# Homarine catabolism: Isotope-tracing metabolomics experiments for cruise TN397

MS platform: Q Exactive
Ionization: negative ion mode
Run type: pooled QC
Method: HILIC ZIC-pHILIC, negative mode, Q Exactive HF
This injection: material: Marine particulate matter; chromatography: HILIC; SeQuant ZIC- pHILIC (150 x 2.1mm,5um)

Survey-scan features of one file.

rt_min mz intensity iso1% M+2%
17.13 61.0017 1.5e5 - -
17.14 122.0348 2.4e5 - -
17.14 272.9243 5.2e4 - -
17.14 142.0401 3.7e4 - -
17.17 209.0088 3.0e5 15 -
17.17 165.0186 1.1e5 - -
17.17 159.0302 4.2e4 - -
17.17 237.1242 3.7e4 - -
17.19 80.0106 4.6e4 - -
17.20 121.0285 2.1e5 - -
17.20 200.0937 4.5e4 - -
17.20 227.0576 4.4e4 - -
17.22 147.0303 5.2e4 - -
17.22 183.0671 4.4e4 - -
17.22 156.0559 4.2e4 - -
17.25 151.0617 6.3e4 - -
17.25 178.0616 5.1e4 - -
17.28 115.0138 3.9e4 - -
17.30 79.0289 4.3e4 - -
17.30 228.0888 4.2e4 - -
17.31 93.0447 3.9e4 - -
17.33 76.9868 2.2e5 - -
17.33 115.0502 4.2e4 - -
17.34 122.0349 3.3e5 - -
17.34 117.9276 1.2e5 - -
17.34 114.9330 6.5e4 - -
17.34 179.0570 4.7e4 - -
17.34 180.9575 4.3e4 - -
17.36 134.8937 4.3e5 - -
17.36 136.8907 1.6e5 - -
17.36 61.0270 1.0e5 - -
17.36 201.0778 5.1e4 - -
17.36 135.8938 4.0e4 - -
17.37 194.9055 1.5e5 - -
17.41 99.9247 5.7e4 - -
17.41 210.0783 4.8e4 - -
17.42 80.0242 4.3e4 - -
17.48 95.0603 4.7e4 - -
17.48 256.9466 4.6e4 - -
17.51 122.0349 2.4e5 - -
17.51 164.9387 3.9e4 - -
17.53 172.9762 8.8e4 - -
17.53 174.0666 4.8e4 - -
17.53 172.9572 4.7e4 - -
17.53 214.9333 4.5e4 - -
17.53 61.0094 4.2e4 - -
17.55 61.0052 7.2e4 - -
17.56 61.0270 8.0e4 - -
17.56 61.0368 6.2e4 - -
17.56 237.1241 3.8e4 - -
17.58 112.9362 1.3e5 - -
17.58 185.0825 7.4e4 - -
17.58 183.0670 5.0e4 - -
17.58 68.0242 4.7e4 - -
17.58 162.0777 4.7e4 - -
17.58 228.0886 4.3e4 - -
17.58 155.0353 4.2e4 - -
17.58 117.0198 4.1e4 - -
17.58 177.0410 3.9e4 - -
17.62 131.0354 2.9e5 - -
17.62 193.0727 5.0e4 - -
17.62 142.0401 3.9e4 - -
17.62 143.0353 3.7e4 - -
17.62 200.0938 3.7e4 - -
17.64 124.0506 2.3e5 - -
17.64 211.9118 6.1e4 - -
17.65 122.0349 3.6e5 - -
17.65 98.9548 1.9e5 - -
17.65 136.9391 1.6e5 - -
17.65 164.0822 7.0e4 - -
17.65 160.0621 5.6e4 - -
17.65 126.0299 5.0e4 - -
17.65 248.7661 4.7e4 - -
17.65 205.0728 3.7e4 - -
17.67 212.2354 4.8e4 - -
17.70 151.0505 4.9e4 - -
17.73 214.0808 8.7e4 - -
17.73 144.9745 3.8e4 - -
17.75 134.9809 1.1e5 - -
17.75 88.0393 4.0e4 - -
17.76 140.9647 1.2e5 - -
17.80 154.0613 4.9e4 - -
17.81 122.0349 3.0e5 - -
17.81 208.9496 4.4e4 - -
17.81 97.9720 4.1e4 - -
17.81 165.0404 3.8e4 - -
17.83 272.9244 4.0e4 - -
17.84 61.0359 1.2e5 - -
17.86 169.0511 5.0e4 - -
17.86 146.0544 4.7e4 - -
17.89 214.0782 5.4e4 - -
17.89 214.9334 3.9e4 - -
17.92 117.0448 4.1e4 - -
17.94 61.0012 3.3e5 - -
17.94 191.9751 5.3e4 - -
17.94 237.1241 3.7e4 - -
17.95 171.1384 5.8e4 - -
17.98 61.0430 5.8e4 - -
18.00 61.0271 8.5e4 - -
18.01 76.9688 8.5e4 - -
18.01 61.0048 6.6e4 - -
18.07 228.0888 4.6e4 - -
18.11 156.0559 4.7e4 - -
18.12 136.0507 4.3e5 - -
18.12 122.0349 3.8e5 - -
18.12 131.0354 3.0e5 - -
18.12 118.0400 2.8e5 - -
18.12 124.0506 2.2e5 - -
18.12 165.0405 5.1e4 - -
18.12 132.0194 5.0e4 - -
18.12 183.0670 4.7e4 - -
18.12 142.0401 4.7e4 - -
18.12 151.0617 4.4e4 - -
18.12 272.9244 4.4e4 - -
18.12 205.0727 4.1e4 - -
18.14 178.0615 7.5e4 - -
18.14 161.0825 6.3e4 - -
18.14 158.0464 6.2e4 - -
18.14 61.0368 5.9e4 - -
18.14 191.0932 5.3e4 - -
18.14 174.0778 4.7e4 - -
18.14 97.0032 3.8e4 - -
18.17 144.9745 3.7e4 - -
18.23 143.1069 1.6e5 - -
18.23 162.0778 3.9e4 - -
18.25 94.0035 6.9e4 - -
18.25 82.9598 5.7e4 - -
18.29 76.9868 3.4e5 - -
18.29 115.0502 4.3e4 - -
18.29 117.0448 4.0e4 - -
18.32 214.0800 8.0e4 - -
18.32 98.9547 4.4e4 - -
18.37 205.1594 6.4e4 - -
18.37 164.9387 3.9e4 - -
18.39 76.9688 1.2e5 - -
18.39 256.9467 4.2e4 - -
18.40 116.0342 5.1e4 - -
18.40 193.0727 4.5e4 - -
18.42 122.0349 3.0e5 - -
18.42 61.0272 8.4e4 - -
18.42 188.9539 5.9e4 - -
18.42 107.0369 4.9e4 - -
18.42 159.0299 4.0e4 - -
18.45 194.9055 4.8e4 - -
18.45 146.0544 4.6e4 - -
18.45 99.0076 4.3e4 - -
18.46 61.0430 5.1e4 - -
18.46 97.9720 3.7e4 - -
18.50 61.0092 3.8e4 - -
18.51 203.0933 3.7e4 - -
18.51 88.0393 3.7e4 - -
18.53 149.9618 4.1e4 - -
18.53 132.0193 3.9e4 - -
18.53 103.0389 3.8e4 - -
18.54 208.9496 4.5e4 - -
18.54 135.0191 4.0e4 - -
18.56 76.9868 4.0e5 - -
18.57 122.0349 3.1e5 - -
18.64 135.0667 5.7e4 - -
18.64 210.0782 4.7e4 - -
18.64 126.0298 4.6e4 - -
18.64 156.0559 4.5e4 - -
18.64 142.0401 4.5e4 - -
18.64 61.2216 4.3e4 - -
18.64 225.0891 3.9e4 - -
18.64 204.0885 3.7e4 - -
18.65 199.1700 4.9e4 - -
18.65 188.0572 4.4e4 - -
18.65 185.0827 4.3e4 - -
18.65 227.0575 3.9e4 - -
18.65 200.0938 3.8e4 - -
18.70 61.0368 6.5e4 - -
18.71 300.8537 5.7e4 - -
18.71 93.0002 4.6e4 - -
18.71 80.0106 3.8e4 - -
18.73 138.9313 1.4e5 - -
18.73 143.1069 1.4e5 - -
18.74 260.8737 5.7e4 - -
18.74 228.0697 5.1e4 - -
18.76 158.9246 4.3e5 - -
18.76 260.8614 6.1e4 - -
18.79 172.0067 4.4e4 - -
18.79 96.0192 4.4e4 - -
18.81 78.9579 1.4e5 - -
18.81 79.0289 7.0e4 - -
18.81 194.9055 3.9e4 - -
18.82 61.0174 3.2e5 - -
18.82 61.0270 8.2e4 - -
18.82 117.0910 4.5e4 - -
18.84 122.0349 3.1e5 - -
18.84 126.0299 4.4e4 - -
18.85 136.9391 4.5e4 - -
18.87 174.0666 4.8e4 - -
18.87 256.9464 4.7e4 - -
18.87 117.0447 3.8e4 - -
18.88 61.0359 8.4e4 - -
18.88 193.0727 5.5e4 - -
18.88 200.0938 4.4e4 - -
18.88 97.0033 4.0e4 - -
18.90 76.9902 2.6e5 - -
18.93 205.0728 4.6e4 - -
18.93 147.0304 4.5e4 - -
18.93 203.0933 4.2e4 - -
18.93 88.0393 4.1e4 - -
18.93 225.0891 3.8e4 - -
18.96 174.0779 3.9e4 - -
18.99 61.0270 8.0e4 - -
19.01 131.0354 3.0e5 - -
19.01 94.0035 6.2e4 - -
19.01 154.0613 4.6e4 - -
19.01 107.0368 4.5e4 - -
19.01 85.0396 4.3e4 - -
19.02 61.0043 6.3e4 - -
19.02 200.0937 4.4e4 - -
19.04 76.9868 2.4e5 - -
19.04 213.0734 7.3e4 - -
19.04 215.0095 4.4e4 - -
19.06 132.9833 3.6e5 - -
19.06 191.9751 5.6e4 - -
19.09 145.0973 4.5e4 - -
19.10 185.0826 5.2e4 - -
19.10 227.0575 4.0e4 - -
19.16 211.9118 5.6e4 - -
19.18 214.0790 5.9e4 - -
19.18 188.9538 5.4e4 - -
19.18 205.0726 4.5e4 - -
19.20 101.0597 1.9e5 - -
19.20 61.0270 1.1e5 - -
19.20 272.9243 4.7e4 - -
19.20 102.9875 4.5e4 - -
19.20 256.9465 4.3e4 - -
19.20 194.9055 4.2e4 - -
19.21 123.0302 5.0e4 - -
19.21 119.0353 4.1e4 - -
19.23 76.9868 2.2e5 - -
19.23 96.0192 5.6e4 - -
19.23 146.0543 5.1e4 - -
19.23 107.0369 4.6e4 - -
19.23 85.0031 4.1e4 - -
19.24 122.0349 4.4e5 - -
19.24 86.0236 3.3e5 - -
19.24 97.0396 3.0e5 - -
19.24 111.0189 1.5e5 - -
19.24 146.0351 9.8e4 - -
19.24 104.0243 9.1e4 - -
19.24 136.9391 6.7e4 - -
19.24 93.0446 6.0e4 - -
19.24 228.0889 5.1e4 - -
19.24 162.0778 5.1e4 - -
19.24 98.9548 5.0e4 - -
19.24 117.0199 4.8e4 - -
19.24 159.0302 4.5e4 - -
19.24 115.0291 4.4e4 - -
19.26 105.0447 3.7e5 - -
19.26 144.0558 1.3e5 - -
19.26 115.0502 6.5e4 - -
19.26 174.0778 5.9e4 - -
19.26 94.0399 5.6e4 - -
19.26 61.0057 5.1e4 - -
19.27 151.0504 6.3e4 - -
19.27 93.0194 4.0e4 - -
19.29 94.9631 4.8e4 - -
19.30 135.0191 4.5e4 - -
19.30 113.0233 3.9e4 - -
19.32 151.0616 6.7e4 - -
19.32 203.0933 5.1e4 - -
19.32 237.1242 4.3e4 - -
19.34 68.0242 4.7e4 - -
19.34 149.9618 4.1e4 - -
19.35 137.9396 1.3e5 - -
19.35 214.0806 9.3e4 - -
19.37 199.1699 4.7e4 - -
19.38 131.0354 3.2e5 - -
19.38 119.0240 1.7e5 - -
19.38 61.9981 1.1e5 - -
19.38 147.0303 6.4e4 - -
19.38 153.0297 5.4e4 - -
19.38 196.0622 5.3e4 - -
19.38 156.0558 5.2e4 - -
19.38 200.0937 4.3e4 - -
19.38 158.0351 4.0e4 - -
19.40 119.0352 5.1e4 - -
19.40 93.0276 4.7e4 - -
19.40 137.0540 4.3e4 - -
19.40 165.0407 4.0e4 - -
19.40 215.0095 3.9e4 - -
19.41 61.0368 6.7e4 - -
19.41 144.9745 4.1e4 - -
19.43 61.0358 1.0e5 - -
19.43 93.0002 4.7e4 - -
19.43 80.0106 4.4e4 - -
19.46 61.0043 7.9e4 - -
19.46 116.0342 5.0e4 - -
19.46 176.0570 3.8e4 - -
19.48 143.0704 3.8e4 - -
19.49 210.0783 4.3e4 - -
19.51 207.0883 4.5e4 - -
19.51 143.0354 3.7e4 - -
19.54 61.0267 8.6e4 - -
19.57 149.0347 4.0e4 - -
19.58 131.0354 2.9e5 - -
19.58 85.0031 4.3e4 - -
19.58 256.9466 4.1e4 - -
19.58 125.0710 3.8e4 - -
19.60 115.0026 4.1e4 - -
19.60 176.0459 4.0e4 - -
19.63 135.9441 3.4e5 - -
19.65 118.9411 5.4e4 - -
19.66 109.9409 5.5e4 - -
19.66 172.9573 4.1e4 - -
19.68 61.0087 5.3e4 - -
19.68 158.0351 4.1e4 - -
19.68 98.9547 3.8e4 - -
19.69 214.9334 4.2e4 - -
19.72 204.0885 4.9e4 - -
19.72 127.0138 3.8e4 - -
19.74 172.9762 8.9e4 - -
19.74 215.0095 4.7e4 - -
19.76 140.0456 1.0e5 - -
19.76 199.0620 5.1e4 - -
19.76 196.0624 5.0e4 - -
19.76 136.9390 4.7e4 - -
19.76 123.0301 3.8e4 - -
19.77 137.0540 5.3e4 - -
19.77 112.0141 4.4e4 - -
19.77 96.0192 4.3e4 - -
19.79 214.0807 9.0e4 - -
19.79 205.1594 6.3e4 - -
19.79 192.9719 5.9e4 - -
19.79 68.0242 4.4e4 - -
19.80 61.0035 7.6e4 - -
19.80 200.0937 5.0e4 - -
19.80 115.0291 4.6e4 - -
19.80 169.0513 4.0e4 - -
19.83 137.0347 1.5e5 - -
19.83 138.0299 9.2e4 - -
19.83 185.0825 5.6e4 - -
19.83 91.0306 5.0e4 - -
19.83 93.0193 4.1e4 - -
19.85 61.0367 6.7e4 - -
19.85 107.0368 5.6e4 - -
19.85 191.0932 5.1e4 - -
19.85 172.0509 4.2e4 - -
19.88 173.1037 2.3e5 - -
19.90 86.0235 3.1e5 - -
19.91 97.0396 2.8e5 - -
19.91 131.0816 5.7e4 - -
19.91 183.0670 5.7e4 - -
19.91 228.0697 4.4e4 - -
19.93 122.0349 4.6e5 10 -
19.93 158.0715 4.6e4 - -
19.94 174.0779 5.5e4 - -
19.94 96.0192 4.4e4 - -
19.94 159.0302 4.3e4 - -
19.96 208.9496 5.1e4 - -
19.96 108.0443 4.8e4 - -
19.96 256.9463 4.0e4 - -
19.97 135.0190 6.1e4 - -
19.97 93.0276 5.1e4 - -
19.97 211.9120 4.0e4 - -
19.97 217.0727 3.9e4 - -
19.99 136.0506 4.3e5 - -
19.99 136.9390 7.2e4 - -
20.01 227.0575 4.0e4 - -
20.02 238.8915 4.2e4 - -
20.05 168.0407 4.4e4 - -
20.05 92.9588 3.9e4 - -
20.05 148.0620 3.9e4 - -
20.07 88.0029 1.4e5 - -
20.07 95.0603 6.0e4 - -
20.07 108.0444 5.5e4 - -
20.10 97.0396 3.0e5 - -
20.10 162.0302 5.2e4 - -
20.10 228.0696 5.2e4 - -
20.10 155.0453 4.4e4 - -
20.10 149.0541 4.1e4 - -
20.13 171.1383 5.9e4 - -
20.13 143.0353 3.9e4 - -
20.13 204.0885 3.9e4 - -
20.13 155.0353 3.8e4 - -
20.15 191.0932 5.9e4 - -
20.15 176.0459 5.1e4 - -
20.18 61.0270 9.4e4 - -
20.21 68.0242 5.0e4 - -
20.22 61.0010 4.1e5 - -
20.22 82.9598 6.9e4 - -
20.22 225.0893 4.8e4 - -
20.22 80.0242 4.3e4 - -
20.22 176.0572 3.9e4 - -
20.25 96.0192 4.9e4 - -
20.25 169.0513 4.1e4 - -
20.27 107.0433 3.4e5 - -
20.27 107.0368 6.1e4 - -
20.27 199.0619 5.6e4 - -
20.27 85.0395 5.5e4 - -
20.29 168.0408 4.2e4 - -
20.30 272.9244 5.9e4 - -
20.30 149.0347 3.8e4 - -
20.32 76.9868 4.0e5 - -
20.32 116.0343 5.4e4 - -
